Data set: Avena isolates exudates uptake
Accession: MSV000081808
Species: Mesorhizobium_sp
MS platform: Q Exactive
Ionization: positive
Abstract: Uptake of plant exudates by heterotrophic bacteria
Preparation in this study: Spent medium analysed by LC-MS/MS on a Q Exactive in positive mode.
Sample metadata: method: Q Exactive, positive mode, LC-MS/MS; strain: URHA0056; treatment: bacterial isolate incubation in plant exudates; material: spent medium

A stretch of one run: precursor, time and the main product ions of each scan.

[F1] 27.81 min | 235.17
strong (>30%): 235.1700 128.9542
weak (<5%): 144.9937 179.1082 142.1797 149.8335 128.0625

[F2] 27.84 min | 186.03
strong (>30%): 181.0294 163.0187 88.0225
weak (<5%): 128.9540 83.0867 139.0194 130.9389

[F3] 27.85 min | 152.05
strong (>30%): 152.0479
medium (5-30%): 59.0741 58.0663
weak (<5%): 89.0604 117.1148

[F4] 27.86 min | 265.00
strong (>30%): 241.9883 223.9777
medium (5-30%): 256.0042

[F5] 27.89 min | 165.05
strong (>30%): 142.0353 119.0195
medium (5-30%): 160.0460 137.0295 62.9829 143.0367
weak (<5%): 88.0557 92.0479

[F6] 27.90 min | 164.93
strong (>30%): 164.9308 142.0356
medium (5-30%): 119.0195 160.0461 143.0368 62.9829 124.0254 137.0302
weak (<5%): 153.8489

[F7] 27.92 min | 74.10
strong (>30%): 74.0975
weak (<5%): 56.0506 64.0627

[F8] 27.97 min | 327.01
strong (>30%): 98.9850 174.9931
medium (5-30%): 251.0016
weak (<5%): 294.0468 295.8333 212.8575 289.2778 107.9765 115.0079

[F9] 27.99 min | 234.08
strong (>30%): 234.0765 128.9541 144.9934
medium (5-30%): 112.0739 149.0592 156.0030 88.0003 77.9307

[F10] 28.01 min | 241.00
strong (>30%): 213.9933 223.9791 232.0045
medium (5-30%): 156.1055 163.9831

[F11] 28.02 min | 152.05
strong (>30%): 152.0479
medium (5-30%): 59.0741 58.0663
weak (<5%): 89.0605 113.9862 56.0539

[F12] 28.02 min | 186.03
strong (>30%): 181.0294 163.0188 88.0225
weak (<5%): 83.0866 130.9389

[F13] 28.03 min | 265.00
strong (>30%): 241.9886 223.9773 256.0043
weak (<5%): 205.9158 152.0788 99.0669

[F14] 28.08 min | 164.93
strong (>30%): 164.9309 142.0356 119.0196
medium (5-30%): 62.9828 160.0459 137.0304 101.0093
weak (<5%): 126.8634 50.0277

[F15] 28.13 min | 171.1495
strong (>30%): 171.1499 89.0719
medium (5-30%): 72.0454 83.0867

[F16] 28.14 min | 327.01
strong (>30%): 98.9850 174.9927
medium (5-30%): 251.0031
weak (<5%): 128.9540 278.8483 237.9830 285.1414 129.8709

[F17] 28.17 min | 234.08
strong (>30%): 128.9542 234.0766 144.9937
medium (5-30%): 112.0744 91.9824

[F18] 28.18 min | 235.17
strong (>30%): 235.1700 128.9541
weak (<5%): 144.9937 179.1066 164.0011 202.0718 166.1692 108.8434 112.0740

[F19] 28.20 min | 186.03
strong (>30%): 163.0187 181.0295 88.0226
medium (5-30%): 83.0866
weak (<5%): 139.0190 128.9545 130.9390

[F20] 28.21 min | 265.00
strong (>30%): 241.9885 223.9782 256.0040
weak (<5%): 103.0614 226.1048

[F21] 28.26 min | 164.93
strong (>30%): 164.9307 142.0356 119.0197
medium (5-30%): 160.0462 62.9829 137.0301 124.0250
weak (<5%): 71.0433

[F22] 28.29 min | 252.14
strong (>30%): 98.9851 104.1079
medium (5-30%): 241.9883 132.1022 223.9781 69.0346
weak (<5%): 86.0236 59.0503 203.7629 160.0883

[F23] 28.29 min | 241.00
strong (>30%): 213.9940 232.0035 143.1095 111.0452 55.9396

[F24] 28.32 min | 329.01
strong (>30%): 98.9851 174.9929
medium (5-30%): 252.9982 176.9899 251.0015
weak (<5%): 185.0534 234.1921 68.0440 139.9776

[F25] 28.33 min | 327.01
strong (>30%): 98.9850 174.9930
medium (5-30%): 251.0006
weak (<5%): 274.0446 271.7701 173.8123 128.9541 233.9284 138.9982

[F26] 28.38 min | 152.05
strong (>30%): 152.0479
medium (5-30%): 59.0741 58.0663
weak (<5%): 62.0675 89.0607 120.0725 53.9676

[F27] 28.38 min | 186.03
strong (>30%): 163.0187 181.0295 88.0225
medium (5-30%): 83.0863
weak (<5%): 128.9543 145.0079 130.9395 139.0186

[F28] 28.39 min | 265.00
strong (>30%): 241.9885 223.9777
medium (5-30%): 256.0038
weak (<5%): 225.0736 99.9746

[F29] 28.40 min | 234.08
strong (>30%): 128.9543 234.0776 144.9936
medium (5-30%): 112.0740 205.1228 149.0599 213.0155 179.1062 215.2625 218.0995

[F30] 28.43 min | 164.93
strong (>30%): 164.9307 142.0355
medium (5-30%): 119.0198 160.0461 62.9828 137.0300 124.0248
weak (<5%): 97.8733 88.0728 54.8998

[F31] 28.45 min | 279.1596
strong (>30%): 149.0240
medium (5-30%): 57.0711
weak (<5%): 167.0343

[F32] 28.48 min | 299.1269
strong (>30%): 187.0020 130.9389
medium (5-30%): 153.0136 243.0657 57.0710 212.8499
weak (<5%): 126.8431 265.1728 120.0725 82.0126

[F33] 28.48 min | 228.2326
strong (>30%): 228.2331
medium (5-30%): 128.9539 83.0866
weak (<5%): 111.0443 207.0299 59.0364

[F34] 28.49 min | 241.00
strong (>30%): 213.9933 232.0043 223.9774
medium (5-30%): 80.0604 61.9272 70.9804

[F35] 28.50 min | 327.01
strong (>30%): 98.9850 174.9928
medium (5-30%): 251.0015
weak (<5%): 128.9544 64.9011 306.3562

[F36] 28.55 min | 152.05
strong (>30%): 152.0480
medium (5-30%): 59.0741 58.0663
weak (<5%): 93.0707 109.1028 88.1063 55.9913 65.0862 66.0743

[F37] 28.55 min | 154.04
strong (>30%): 59.0741 58.0664
medium (5-30%): 95.0616 64.0066

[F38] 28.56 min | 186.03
strong (>30%): 181.0295 163.0188 88.0225
weak (<5%): 83.0865 128.9545 130.9392 105.0490 139.0179 182.0331

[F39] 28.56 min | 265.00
strong (>30%): 241.9884 223.9780
medium (5-30%): 256.0034
weak (<5%): 213.2012 242.1526 246.0524

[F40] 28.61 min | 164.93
strong (>30%): 142.0356 164.9308 119.0196
medium (5-30%): 160.0463 62.9829 137.0297
weak (<5%): 143.0364 161.9074 149.0737 64.0253

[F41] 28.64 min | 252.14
strong (>30%): 98.9850 104.1079
medium (5-30%): 241.9882 174.9926 59.0504 69.0346
weak (<5%): 132.1032 176.9907

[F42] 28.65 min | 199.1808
strong (>30%): 74.0975 199.1816 100.0765
medium (5-30%): 111.1176 69.0710 175.9855
weak (<5%): 157.9755 95.0611 55.0555 154.1342

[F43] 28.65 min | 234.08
strong (>30%): 234.0772 128.9542 144.9936
medium (5-30%): 112.0737 149.0602

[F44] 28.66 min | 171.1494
strong (>30%): 171.1499 89.0719
medium (5-30%): 72.0454 83.0866

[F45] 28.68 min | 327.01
strong (>30%): 98.9851 174.9930
medium (5-30%): 251.0015
weak (<5%): 60.9001 70.9610

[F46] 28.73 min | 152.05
strong (>30%): 152.0479
medium (5-30%): 59.0741 58.0663
weak (<5%): 93.0712 97.0653 143.0629 132.1638 138.1785 63.9530

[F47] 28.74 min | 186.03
strong (>30%): 163.0188 181.0294 88.0225
medium (5-30%): 128.9541 83.0866
weak (<5%): 164.0222 139.0188 121.0086

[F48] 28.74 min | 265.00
strong (>30%): 241.9886 223.9775 256.0040
weak (<5%): 207.8084 212.8466 110.1273 79.9205

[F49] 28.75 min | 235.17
strong (>30%): 235.1701
medium (5-30%): 128.9543 144.9937
weak (<5%): 179.1075 218.8622 112.0740 114.0154

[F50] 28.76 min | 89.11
strong (>30%): 72.0819 70.0663 72.0455
medium (5-30%): 71.0696

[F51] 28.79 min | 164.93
strong (>30%): 164.9309 142.0355 119.0197
medium (5-30%): 160.0462 62.9829 124.0258
weak (<5%): 137.0310 101.0093 95.0528 70.0931

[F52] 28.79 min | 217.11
strong (>30%): 217.1073 173.0816 155.0706
medium (5-30%): 111.0448 212.8532 200.1047 199.0972 160.1912

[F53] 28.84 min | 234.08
strong (>30%): 128.9543 144.9939
medium (5-30%): 112.0740 205.1239 149.0597 183.0639 113.9185

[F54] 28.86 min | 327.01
strong (>30%): 98.9851 174.9932
medium (5-30%): 251.0011
weak (<5%): 128.9544 163.0103 244.9313 85.8697 59.0539 65.9322

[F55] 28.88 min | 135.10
strong (>30%): 73.0658
medium (5-30%): 98.7339 103.3729 75.9167 74.9937 51.8212

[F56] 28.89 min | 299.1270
strong (>30%): 187.0020 130.9391
medium (5-30%): 243.0646 153.0144
weak (<5%): 87.0442 139.1496 64.0440 196.9655 53.0340

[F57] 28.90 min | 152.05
strong (>30%): 152.0479
medium (5-30%): 58.0663 59.0741
weak (<5%): 138.9919 100.1364 93.0705 89.0608 64.9751

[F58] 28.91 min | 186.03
strong (>30%): 181.0294 163.0189 88.0226
weak (<5%): 128.9544 121.0081 83.0863 182.0333 105.0489 179.0506 149.9540

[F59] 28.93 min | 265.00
strong (>30%): 241.9884 223.9774 256.0047
weak (<5%): 78.9717 82.9798 61.9931

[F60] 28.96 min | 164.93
strong (>30%): 164.9308 142.0356
medium (5-30%): 119.0198 160.0461 62.9830 137.0303
weak (<5%): 124.0257 101.0095 97.0614 73.9779
